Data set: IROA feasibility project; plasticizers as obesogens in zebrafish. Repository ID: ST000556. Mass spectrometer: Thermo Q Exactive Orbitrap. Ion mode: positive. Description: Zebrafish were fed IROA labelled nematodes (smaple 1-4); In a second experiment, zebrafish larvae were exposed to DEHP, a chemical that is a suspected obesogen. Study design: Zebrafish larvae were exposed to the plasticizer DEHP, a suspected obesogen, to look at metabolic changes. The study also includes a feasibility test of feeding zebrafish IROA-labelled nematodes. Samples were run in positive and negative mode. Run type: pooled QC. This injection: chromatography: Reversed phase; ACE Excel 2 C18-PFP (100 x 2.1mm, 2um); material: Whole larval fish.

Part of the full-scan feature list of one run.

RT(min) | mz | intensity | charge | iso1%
0.69 | 216.014 | 4.7e6 | 1 | 7
0.69 | 116.891 | 1.4e6 | - | -
0.69 | 200.041 | 3.2e6 | 1 | 6
0.69 | 170.854 | 1.6e6 | - | -
0.70 | 272.795 | 3.1e6 | - | -
0.70 | 256.821 | 3.1e6 | - | -
0.70 | 254.825 | 2.3e6 | - | -
0.70 | 106.050 | 2.3e6 | - | -
0.70 | 270.797 | 2.3e6 | - | -
0.70 | 274.791 | 1.7e6 | - | -
0.70 | 258.818 | 1.6e6 | - | -
0.71 | 156.076 | 5.5e7 | 1 | 7
0.71 | 219.027 | 3.0e7 | 1 | 7
0.71 | 194.033 | 5.5e6 | 1 | 7
0.71 | 110.071 | 3.2e6 | 1 | 5
0.71 | 133.061 | 1.6e6 | - | -
0.71 | 155.043 | 1.5e6 | - | -
0.71 | 178.058 | 7.4e6 | 1 | 7
0.71 | 161.128 | 4.6e6 | 1 | 6
0.71 | 175.118 | 1.9e7 | 1 | 6
0.71 | 191.040 | 5.6e6 | 1 | 6
0.71 | 148.004 | 3.5e6 | 1 | 3
0.71 | 261.011 | 2.9e6 | 1 | 8
0.71 | 207.014 | 2.3e6 | 1 | 6
0.71 | 164.029 | 2.2e6 | 1 | 5
0.72 | 203.052 | 8.5e7 | 1 | 7
0.72 | 142.047 | 3.6e6 | 1 | 4
0.72 | 208.048 | 2.2e6 | 1 | 9
0.72 | 126.022 | 8.0e6 | 1 | 2
0.72 | 383.115 | 4.6e6 | 1 | 12
0.72 | 205.067 | 1.5e6 | 1 | 7
0.72 | 147.076 | 1.1e8 | 1 | 6
0.72 | 169.059 | 5.7e7 | 1 | 6
0.72 | 130.050 | 2.9e7 | 1 | 5
0.72 | 185.032 | 1.8e7 | 1 | 6
0.72 | 192.074 | 1.0e7 | 1 | 7
0.72 | 151.047 | 3.6e6 | 1 | 6
0.72 | 152.031 | 3.1e6 | 1 | 6
0.72 | 90.055 | 2.6e7 | 1 | 0
0.72 | 189.160 | 9.0e6 | 1 | 9
